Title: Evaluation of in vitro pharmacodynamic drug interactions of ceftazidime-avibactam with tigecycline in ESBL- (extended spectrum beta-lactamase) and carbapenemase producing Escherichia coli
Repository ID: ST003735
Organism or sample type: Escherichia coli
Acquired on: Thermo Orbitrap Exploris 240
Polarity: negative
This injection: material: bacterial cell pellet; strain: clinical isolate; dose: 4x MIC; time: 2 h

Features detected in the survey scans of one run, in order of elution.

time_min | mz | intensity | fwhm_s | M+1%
0.03 | 159.0679 | 2.9e5 | 3 | -
0.03 | 163.0628 | 2.7e5 | 3 | -
0.03 | 198.0788 | 2.4e5 | 3 | -
0.03 | 200.0944 | 1.6e5 | 3 | -
0.03 | 189.0785 | 1.5e5 | 3 | -
0.03 | 161.0835 | 1.1e5 | 3 | -
0.03 | 190.0737 | 9.9e4 | 3 | -
0.03 | 174.0788 | 8.0e4 | 3 | -
0.04 | 65.0146 | 2.1e6 | 4 | -
0.04 | 171.0679 | 5.7e5 | 3 | -
0.04 | 186.0788 | 3.9e5 | 3 | -
0.04 | 172.0631 | 2.5e5 | 3 | 8
0.04 | 213.0897 | 2.3e5 | 2 | -
0.04 | 225.0897 | 2.1e5 | 3 | -
0.04 | 175.0628 | 1.8e5 | 3 | -
0.04 | 173.0835 | 1.6e5 | 3 | -
0.04 | 185.0836 | 1.6e5 | 3 | -
0.04 | 183.0679 | 1.5e5 | 3 | -
0.04 | 210.0788 | 1.4e5 | 3 | -
0.04 | 237.0896 | 1.4e5 | 2 | -
0.04 | 212.0944 | 1.3e5 | 3 | -
0.04 | 184.0631 | 1.3e5 | 3 | -
0.04 | 196.0632 | 1.1e5 | 2 | -
0.04 | 187.0628 | 1.0e5 | 3 | -
0.04 | 239.1053 | 1.0e5 | 3 | -
0.04 | 252.1006 | 1.0e5 | 2 | -
0.04 | 202.0737 | 9.9e4 | 3 | -
0.04 | 99.0201 | 9.8e4 | 3 | -
0.04 | 228.0894 | 9.0e4 | 2 | -
0.04 | 173.0471 | 8.8e4 | 3 | -
0.04 | 169.0523 | 8.6e4 | 2 | -
0.04 | 188.0945 | 8.1e4 | 3 | -
0.04 | 211.0740 | 8.0e4 | 3 | -
0.04 | 214.0738 | 7.9e4 | 3 | -
0.04 | 160.0519 | 7.7e4 | 3 | -
0.05 | 90.0099 | 1.7e5 | 3 | -
0.11 | 194.9061 | 1.9e6 | 8 | -
0.12 | 61.0182 | 1.9e6 | 4 | -
0.13 | 119.0172 | 3.3e5 | 14 | -
0.14 | 83.0252 | 1.4e6 | 8 | -
0.14 | 109.0408 | 8.4e5 | 2 | -
0.14 | 107.0364 | 7.5e5 | 2 | -
0.14 | 91.0303 | 7.0e5 | 2 | -
0.14 | 132.0569 | 5.1e5 | 2 | -
0.14 | 145.0522 | 4.9e5 | 2 | -
0.14 | 124.0518 | 4.3e5 | 2 | -
0.14 | 92.0255 | 3.6e5 | 4 | -
0.14 | 171.0679 | 3.4e5 | 2 | -
0.14 | 130.0412 | 3.1e5 | 2 | -
0.14 | 118.0412 | 2.9e5 | 2 | -
0.14 | 159.0679 | 2.9e5 | 2 | -
0.14 | 133.0521 | 2.8e5 | 2 | -
0.14 | 157.0522 | 2.7e5 | 4 | -
0.14 | 131.0365 | 2.7e5 | 2 | -
0.14 | 163.0628 | 2.7e5 | 4 | -
0.14 | 186.0788 | 2.5e5 | 2 | -
0.14 | 123.0566 | 2.0e5 | 4 | -
0.14 | 105.0460 | 1.9e5 | 2 | -
0.14 | 147.0678 | 1.9e5 | 2 | -
0.14 | 121.0521 | 1.9e5 | 2 | -
0.14 | 148.0518 | 1.9e5 | 2 | -
0.14 | 65.9986 | 1.7e5 | 4 | -
0.14 | 136.0518 | 1.6e5 | 3 | -
0.14 | 66.0098 | 1.5e5 | 4 | -
0.14 | 172.0631 | 1.4e5 | 2 | -
0.14 | 173.0835 | 1.3e5 | 2 | -
0.14 | 134.0725 | 1.3e5 | 2 | 11
0.14 | 138.0675 | 1.3e5 | 3 | -
0.14 | 150.0675 | 1.3e5 | 5 | -
0.14 | 144.0569 | 1.2e5 | 2 | -
0.14 | 213.0896 | 1.1e5 | 4 | -
0.14 | 96.0568 | 1.1e5 | 2 | -
0.14 | 175.0628 | 1.1e5 | 2 | -
0.14 | 116.0256 | 1.1e5 | 4 | -
0.14 | 90.0099 | 1.0e5 | 4 | -
0.14 | 225.0897 | 9.8e4 | 2 | -
0.14 | 161.0835 | 9.3e4 | 4 | -
0.14 | 104.0256 | 8.9e4 | 4 | -
0.14 | 81.0459 | 8.6e4 | 2 | -
0.14 | 185.0836 | 8.1e4 | 2 | -
0.14 | 162.0675 | 7.7e4 | 4 | -
0.16 | 61.0182 | 2.0e6 | 5 | -
0.18 | 194.9061 | 1.9e6 | 3 | -
0.21 | 61.0182 | 2.0e6 | 6 | -
0.22 | 94.9807 | 3.5e5 | 43 | -
0.23 | 107.0364 | 6.1e5 | 2 | -
0.23 | 91.0303 | 5.8e5 | 2 | 5
0.23 | 145.0522 | 4.2e5 | 2 | 6
0.23 | 132.0569 | 3.9e5 | 2 | -
0.23 | 107.0445 | 3.4e5 | 2 | -
0.23 | 157.0522 | 3.0e5 | 2 | -
0.23 | 92.0255 | 2.9e5 | 2 | -
0.23 | 130.0412 | 2.7e5 | 2 | -
0.23 | 120.0569 | 2.7e5 | 2 | -
0.23 | 159.0679 | 2.6e5 | 3 | -
0.23 | 163.0628 | 2.4e5 | 3 | -
0.23 | 118.0412 | 2.4e5 | 2 | -
0.23 | 133.0521 | 2.3e5 | 2 | -
0.23 | 131.0365 | 2.0e5 | 2 | -
0.23 | 105.0460 | 1.9e5 | 2 | -
0.23 | 65.9986 | 1.7e5 | 2 | -
0.23 | 123.0566 | 1.6e5 | 2 | -
0.23 | 148.0518 | 1.6e5 | 2 | -
0.23 | 198.0788 | 1.6e5 | 3 | -
0.23 | 147.0678 | 1.5e5 | 2 | -
0.23 | 121.0521 | 1.5e5 | 3 | -
0.23 | 110.0361 | 1.5e5 | 2 | -
0.23 | 97.0408 | 1.5e5 | 2 | -
0.23 | 172.0631 | 1.4e5 | 3 | -
0.23 | 134.0362 | 1.4e5 | 2 | -
0.23 | 136.0518 | 1.3e5 | 2 | -
0.23 | 150.0675 | 1.3e5 | 2 | -
0.23 | 175.0628 | 1.2e5 | 3 | -
0.23 | 122.0361 | 1.2e5 | 2 | -
0.23 | 134.0726 | 1.1e5 | 2 | -
0.23 | 144.0569 | 1.1e5 | 2 | -
0.23 | 96.0568 | 1.1e5 | 2 | -
0.23 | 116.0256 | 1.1e5 | 2 | -
0.23 | 138.0675 | 1.0e5 | 2 | -
0.23 | 107.0252 | 1.0e5 | 2 | -
0.23 | 200.0944 | 9.5e4 | 3 | -
0.23 | 161.0835 | 8.9e4 | 3 | -
0.23 | 146.0726 | 8.4e4 | 2 | -
0.23 | 210.0787 | 8.4e4 | 4 | -
0.23 | 162.0675 | 8.1e4 | 4 | -
0.23 | 184.0631 | 7.8e4 | 4 | -
0.23 | 190.0737 | 7.7e4 | 3 | -
0.23 | 104.0256 | 7.6e4 | 2 | -
0.24 | 65.0146 | 1.6e6 | 9 | -
0.24 | 85.0296 | 2.6e5 | 8 | -
0.24 | 66.0098 | 1.7e5 | 2 | -
0.24 | 90.0098 | 1.3e5 | 3 | -
0.28 | 194.9060 | 2.0e6 | 7 | -
0.29 | 61.0181 | 2.0e6 | 3 | -
0.29 | 83.0252 | 1.2e6 | 4 | -
0.29 | 145.0522 | 2.3e5 | 5 | -
0.29 | 131.0365 | 1.1e5 | 3 | -
0.34 | 194.9060 | 2.0e6 | 3 | -
0.38 | 61.0182 | 2.1e6 | 3 | -
0.39 | 85.0296 | 2.5e5 | 6 | -
0.40 | 65.0146 | 1.0e6 | 6 | -
0.41 | 61.0181 | 2.1e6 | 3 | -
0.43 | 61.0182 | 2.1e6 | 2 | -
0.43 | 194.9060 | 1.9e6 | 6 | -
0.43 | 85.0296 | 2.5e5 | 7 | -
0.45 | 65.0146 | 1.5e6 | 5 | -
0.45 | 83.0252 | 1.0e6 | 6 | -
0.46 | 109.0408 | 3.9e5 | 6 | 5
0.46 | 107.0364 | 3.2e5 | 3 | -
0.46 | 145.0521 | 2.2e5 | 3 | -
0.46 | 132.0569 | 2.0e5 | 3 | -
0.46 | 124.0518 | 2.0e5 | 3 | -
0.46 | 107.0445 | 1.8e5 | 3 | -
0.46 | 130.0412 | 1.7e5 | 3 | -
0.46 | 133.0521 | 1.5e5 | 3 | -
0.46 | 118.0412 | 1.2e5 | 6 | -
0.46 | 131.0365 | 1.1e5 | 3 | -
0.46 | 148.0518 | 1.0e5 | 3 | -
0.46 | 123.0565 | 9.6e4 | 6 | -
0.46 | 110.0361 | 9.3e4 | 3 | -
0.46 | 105.0459 | 9.0e4 | 6 | -
0.46 | 122.0361 | 8.1e4 | 3 | -
0.46 | 147.0678 | 7.7e4 | 6 | -
0.49 | 61.0182 | 2.0e6 | 3 | -
0.49 | 167.8369 | 4.3e5 | 8 | -
0.52 | 61.0182 | 2.0e6 | 4 | -
0.53 | 138.0675 | 8.0e4 | 2 | -
0.54 | 65.0146 | 1.8e6 | 3 | -
0.54 | 66.0098 | 1.7e5 | 3 | -
0.54 | 90.0099 | 1.5e5 | 3 | -
0.57 | 194.9060 | 1.9e6 | 8 | -
0.60 | 109.0408 | 1.0e6 | 3 | -
0.60 | 91.0302 | 9.4e5 | 3 | 6
0.60 | 145.0521 | 8.1e5 | 3 | -
0.60 | 107.0364 | 7.8e5 | 3 | -
0.60 | 132.0569 | 6.4e5 | 3 | -
0.60 | 107.0445 | 5.7e5 | 3 | -
0.60 | 130.0412 | 5.5e5 | 3 | -
0.60 | 171.0679 | 4.4e5 | 3 | -
0.60 | 157.0522 | 4.3e5 | 3 | -
0.60 | 120.0569 | 4.0e5 | 3 | -
0.60 | 131.0365 | 3.8e5 | 3 | -
0.60 | 118.0412 | 3.8e5 | 3 | -
0.60 | 186.0788 | 3.6e5 | 3 | -
0.60 | 159.0679 | 3.6e5 | 3 | -
0.60 | 105.0459 | 2.6e5 | 3 | -
0.60 | 82.0299 | 2.5e5 | 3 | -
0.60 | 148.0518 | 2.4e5 | 3 | -
0.60 | 147.0678 | 2.3e5 | 3 | -
0.60 | 136.0518 | 2.1e5 | 3 | -
0.60 | 65.9986 | 2.0e5 | 3 | -
0.60 | 116.0255 | 2.0e5 | 3 | -
0.60 | 198.0787 | 2.0e5 | 3 | -
0.60 | 172.0631 | 1.9e5 | 3 | -
0.60 | 90.0098 | 1.7e5 | 3 | -
0.60 | 144.0569 | 1.7e5 | 3 | -
0.60 | 173.0835 | 1.7e5 | 3 | -
0.60 | 146.0725 | 1.6e5 | 3 | -
0.60 | 213.0896 | 1.5e5 | 3 | -
0.60 | 104.0256 | 1.5e5 | 3 | -
0.60 | 161.0835 | 1.5e5 | 3 | -
0.60 | 107.0252 | 1.5e5 | 3 | -
0.60 | 184.0631 | 1.4e5 | 3 | -
0.60 | 108.0568 | 1.4e5 | 3 | -
0.60 | 200.0944 | 1.3e5 | 3 | -
0.60 | 162.0675 | 1.2e5 | 3 | -
0.60 | 225.0896 | 1.2e5 | 3 | -
0.60 | 185.0836 | 1.1e5 | 3 | -
0.60 | 79.0302 | 1.1e5 | 3 | -
0.60 | 183.0678 | 1.1e5 | 3 | -
0.60 | 189.0784 | 1.0e5 | 3 | -
0.60 | 190.0737 | 9.4e4 | 3 | -
0.60 | 210.0787 | 9.3e4 | 3 | -
0.60 | 81.0459 | 9.0e4 | 3 | -
0.60 | 212.0943 | 8.9e4 | 3 | -
0.60 | 237.0896 | 8.8e4 | 3 | -
0.60 | 93.0095 | 8.4e4 | 3 | -
0.60 | 158.0474 | 8.3e4 | 3 | -
0.60 | 202.0737 | 8.2e4 | 3 | -
0.60 | 156.0569 | 8.0e4 | 3 | -
0.65 | 92.0255 | 3.3e5 | 3 | -
0.65 | 67.0302 | 2.3e5 | 4 | -
0.65 | 66.0098 | 1.7e5 | 2 | -
0.65 | 69.0095 | 1.0e5 | 2 | -
0.65 | 108.0204 | 8.9e4 | 2 | -
0.66 | 145.0521 | 5.3e5 | 3 | -
0.66 | 107.0445 | 4.7e5 | 3 | -
0.66 | 120.0569 | 3.3e5 | 4 | -
0.66 | 130.0412 | 3.3e5 | 3 | -
0.66 | 133.0521 | 3.3e5 | 3 | -
0.66 | 118.0412 | 3.0e5 | 2 | -
0.66 | 131.0365 | 2.9e5 | 2 | -
0.66 | 147.0678 | 2.3e5 | 2 | -
0.66 | 121.0521 | 2.0e5 | 3 | -
0.66 | 123.0565 | 1.8e5 | 2 | -
0.66 | 138.0674 | 1.6e5 | 2 | -
0.66 | 134.0361 | 1.4e5 | 2 | -
0.66 | 122.0361 | 1.4e5 | 2 | -
0.66 | 110.0361 | 1.3e5 | 2 | -
0.66 | 96.0568 | 1.2e5 | 2 | -
0.66 | 160.9357 | 1.1e5 | 2 | -
0.66 | 107.0252 | 9.1e4 | 2 | -
0.67 | 61.0181 | 2.1e6 | 19 | -
0.67 | 119.0171 | 3.4e5 | 31 | -
0.67 | 485.0690 | 1.7e5 | 4 | -
0.68 | 313.0788 | 1.2e6 | 6 | -
0.68 | 171.0678 | 8.0e5 | 3 | -
0.68 | 567.5110 | 7.3e5 | 4 | 37
0.68 | 697.5563 | 4.3e5 | 4 | 56
0.68 | 726.5587 | 3.8e5 | 4 | -
0.68 | 581.5267 | 3.5e5 | 4 | -
0.68 | 625.5047 | 3.3e5 | 4 | -
0.68 | 609.5583 | 2.7e5 | 4 | -
0.68 | 598.5162 | 2.7e5 | 5 | -
0.68 | 519.5145 | 2.5e5 | 4 | -
0.68 | 314.0779 | 2.1e5 | 6 | -
0.68 | 166.0406 | 2.0e5 | 2 | -
0.68 | 653.5359 | 2.0e5 | 4 | -
0.68 | 597.5826 | 1.7e5 | 3 | -
0.68 | 651.5200 | 1.4e5 | 3 | -
0.68 | 240.0633 | 1.4e5 | 2 | -
0.68 | 653.6096 | 1.2e5 | 3 | -
0.69 | 535.5462 | 1.9e6 | 5 | 47
0.69 | 165.0410 | 1.6e6 | 6 | -
0.69 | 507.5148 | 1.5e6 | 4 | 36
0.69 | 577.5931 | 1.3e6 | 4 | 51
0.69 | 533.5304 | 1.3e6 | 4 | 44
0.69 | 727.5663 | 1.0e6 | 4 | 63
0.69 | 549.5615 | 9.7e5 | 4 | 47
0.69 | 575.5771 | 9.2e5 | 4 | 47
0.69 | 366.3383 | 9.0e5 | 4 | 19
0.69 | 701.5296 | 8.6e5 | 4 | 51
0.69 | 310.2754 | 8.3e5 | 4 | 26
0.69 | 571.4974 | 6.0e5 | 6 | -
0.69 | 435.4212 | 5.7e5 | 4 | 39
0.69 | 489.2780 | 5.3e5 | 6 | 29
0.69 | 471.4422 | 5.0e5 | 4 | -
0.69 | 485.4215 | 4.6e5 | 4 | -
0.69 | 352.2134 | 3.5e5 | 8 | -
0.69 | 477.4678 | 3.2e5 | 5 | -
0.69 | 412.3801 | 3.0e5 | 5 | -
0.69 | 441.3954 | 2.9e5 | 4 | -
0.69 | 651.6053 | 2.7e5 | 3 | -
0.69 | 527.4683 | 2.6e5 | 4 | -
0.69 | 443.4109 | 2.6e5 | 5 | -
0.69 | 338.3068 | 2.5e5 | 3 | -
0.69 | 487.4011 | 1.9e5 | 4 | -
0.69 | 525.4526 | 1.9e5 | 3 | -
0.69 | 539.4798 | 1.8e5 | 4 | -
0.69 | 525.4889 | 1.8e5 | 2 | -
0.69 | 527.5048 | 1.7e5 | 3 | -
0.69 | 639.6299 | 1.4e5 | 2 | -
0.69 | 633.6189 | 1.4e5 | 3 | -
0.69 | 611.5627 | 1.3e5 | 4 | -
0.69 | 715.5452 | 1.2e5 | 4 | -
0.70 | 419.2303 | 1.9e6 | 6 | -
0.70 | 465.4680 | 1.8e6 | 4 | 41
0.70 | 351.3273 | 1.6e6 | 5 | 17
0.70 | 396.2186 | 1.3e6 | 4 | 26
0.70 | 157.1236 | 1.0e6 | 8 | -
0.70 | 403.2356 | 8.7e5 | 6 | -
0.70 | 393.3744 | 8.7e5 | 4 | -
0.70 | 619.6396 | 8.4e5 | 4 | 41
0.70 | 379.3587 | 7.2e5 | 7 | 30
0.70 | 428.3749 | 6.7e5 | 5 | 39
0.70 | 408.2062 | 6.1e5 | 8 | -
0.70 | 617.6238 | 5.6e5 | 3 | -
0.70 | 465.4316 | 5.3e5 | 5 | -
0.70 | 591.6084 | 5.2e5 | 4 | 57
0.70 | 421.4057 | 5.1e5 | 4 | -
0.70 | 443.3746 | 4.7e5 | 5 | -
0.70 | 401.3642 | 4.5e5 | 4 | -
0.70 | 359.3172 | 4.3e5 | 6 | -
0.70 | 507.4783 | 4.2e5 | 6 | 41
0.70 | 351.2332 | 3.8e5 | 4 | -
0.70 | 429.3953 | 3.8e5 | 4 | -
0.70 | 429.3590 | 3.7e5 | 5 | -
0.70 | 485.2828 | 3.6e5 | 6 | -
0.70 | 396.3488 | 3.5e5 | 4 | -
0.70 | 442.3906 | 3.3e5 | 4 | -
0.70 | 848.5337 | 3.3e5 | 5 | -
0.70 | 410.3281 | 3.3e5 | 3 | -
0.70 | 399.3486 | 3.1e5 | 4 | -
0.70 | 555.5359 | 3.1e5 | 4 | -
0.70 | 399.3121 | 3.0e5 | 4 | -
0.70 | 479.4836 | 3.0e5 | 5 | -
0.70 | 501.4171 | 2.9e5 | 6 | -
0.70 | 297.0474 | 2.9e5 | 4 | -
0.70 | 313.2862 | 2.8e5 | 4 | -
0.70 | 513.4889 | 2.8e5 | 4 | -
0.70 | 445.3903 | 2.7e5 | 2 | -
0.70 | 485.4577 | 2.6e5 | 3 | -
0.70 | 549.5254 | 2.6e5 | 4 | -
0.70 | 296.2595 | 2.5e5 | 5 | -
0.70 | 385.3694 | 2.5e5 | 3 | -
0.70 | 479.4472 | 2.4e5 | 4 | -
0.70 | 483.4058 | 2.4e5 | 2 | -
0.70 | 441.3590 | 2.3e5 | 2 | -
0.70 | 505.4990 | 2.2e5 | 5 | -
0.70 | 659.6710 | 2.2e5 | 4 | -
0.70 | 471.4059 | 2.2e5 | 4 | -
0.70 | 415.3435 | 2.1e5 | 3 | -
0.70 | 469.3900 | 2.1e5 | 2 | -
0.70 | 328.2860 | 2.1e5 | 3 | -
0.70 | 513.4526 | 2.0e5 | 4 | -
0.70 | 520.5180 | 1.8e5 | 2 | -
0.70 | 543.4637 | 1.7e5 | 4 | -
0.70 | 352.3227 | 1.7e5 | 4 | -
0.70 | 395.2629 | 1.7e5 | 4 | -
0.70 | 513.4162 | 1.5e5 | 2 | -
0.70 | 563.5772 | 1.5e5 | 3 | -
0.70 | 443.3386 | 1.4e5 | 2 | -
0.70 | 641.0905 | 1.3e5 | 5 | -
0.70 | 553.4838 | 1.3e5 | 4 | -
0.70 | 369.3493 | 1.1e5 | 3 | -
0.71 | 242.1764 | 1.6e6 | 6 | 20
0.71 | 353.3430 | 1.4e6 | 5 | 29
0.71 | 423.3851 | 8.2e5 | 5 | 34
0.71 | 417.3228 | 8.1e5 | 5 | -
0.71 | 395.3900 | 7.9e5 | 4 | -
0.71 | 372.3124 | 7.2e5 | 4 | -
0.71 | 412.3439 | 6.6e5 | 7 | -
0.71 | 437.2410 | 6.3e5 | 5 | -
0.71 | 401.3278 | 5.7e5 | 6 | 29
0.71 | 426.3595 | 4.3e5 | 4 | -
0.71 | 85.0296 | 4.1e5 | 14 | -
0.71 | 415.3070 | 4.1e5 | 6 | -
0.71 | 463.4524 | 4.0e5 | 3 | -
0.71 | 661.6864 | 3.7e5 | 3 | -
0.71 | 386.3281 | 3.6e5 | 4 | -
0.71 | 428.3386 | 3.4e5 | 4 | -
0.71 | 453.2358 | 3.4e5 | 3 | -
0.71 | 387.3486 | 3.2e5 | 3 | -
0.71 | 357.3018 | 3.2e5 | 7 | -
0.71 | 347.2266 | 2.9e5 | 6 | -
0.71 | 429.3224 | 2.8e5 | 4 | -
0.71 | 403.3435 | 2.6e5 | 3 | -
0.71 | 343.3221 | 2.4e5 | 4 | -
0.71 | 410.2036 | 2.4e5 | 4 | -
0.71 | 591.5720 | 2.3e5 | 5 | -
0.71 | 487.4370 | 2.0e5 | 4 | -
0.71 | 414.3594 | 2.0e5 | 3 | -
0.71 | 413.2913 | 2.0e5 | 3 | -
0.71 | 521.4939 | 1.9e5 | 4 | -
0.71 | 634.6586 | 1.9e5 | 2 | -
0.72 | 453.3954 | 1.1e6 | 6 | 29
0.72 | 317.1397 | 7.8e5 | 5 | -
0.72 | 247.1704 | 6.6e5 | 6 | -
0.72 | 320.1619 | 6.1e5 | 4 | -
0.72 | 349.2421 | 6.0e5 | 6 | -
0.72 | 389.2916 | 6.0e5 | 6 | -
0.72 | 437.4367 | 5.7e5 | 4 | 34
0.72 | 359.2806 | 3.6e5 | 4 | -
0.72 | 417.2510 | 3.5e5 | 7 | -
0.72 | 714.5789 | 3.5e5 | 4 | -
0.72 | 388.2248 | 3.4e5 | 6 | -
0.72 | 387.2758 | 3.1e5 | 10 | -
0.72 | 264.1605 | 2.8e5 | 3 | -
0.72 | 481.4629 | 2.2e5 | 3 | -
0.72 | 439.4163 | 2.1e5 | 2 | -
